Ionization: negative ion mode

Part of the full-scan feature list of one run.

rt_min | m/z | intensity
5.73 | 1323.558 | 1.6e2
5.73 | 1263.495 | 1.3e2
5.73 | 1394.590 | 1.1e2
5.73 | 1309.529 | 9.4e1
5.73 | 599.087 | 9.0e1
5.73 | 1353.502 | 8.9e1
5.73 | 1307.516 | 8.3e1
5.75 | 469.210 | 1.0e2
5.75 | 967.333 | 8.8e1
5.77 | 791.321 | 3.1e3
5.77 | 807.314 | 9.1e2
5.77 | 675.271 | 7.5e2
5.77 | 745.314 | 3.0e2
5.77 | 851.335 | 1.7e2
5.77 | 795.311 | 1.3e2
5.77 | 763.316 | 1.3e2
5.77 | 839.302 | 1.2e2
5.78 | 823.322 | 1.4e2
5.80 | 601.093 | 1.1e2
5.80 | 691.268 | 9.8e1
5.82 | 411.207 | 2.7e2
5.82 | 471.122 | 1.8e2
5.82 | 554.113 | 8.9e1
5.82 | 598.086 | 7.1e1
5.82 | 559.117 | 6.6e1
5.83 | 629.262 | 2.1e2
5.83 | 660.201 | 1.3e2
5.85 | 683.205 | 6.8e1
5.88 | 677.254 | 2.2e2
5.88 | 494.197 | 1.6e2
5.88 | 615.249 | 1.5e2
5.88 | 718.171 | 6.6e1
5.90 | 661.255 | 1.4e3
5.90 | 538.183 | 9.3e1
5.90 | 482.196 | 7.8e1
5.90 | 807.141 | 7.1e1
5.90 | 659.233 | 6.5e1
5.92 | 835.346 | 1.1e3
5.94 | 679.158 | 4.9e2
5.94 | 649.262 | 1.8e2
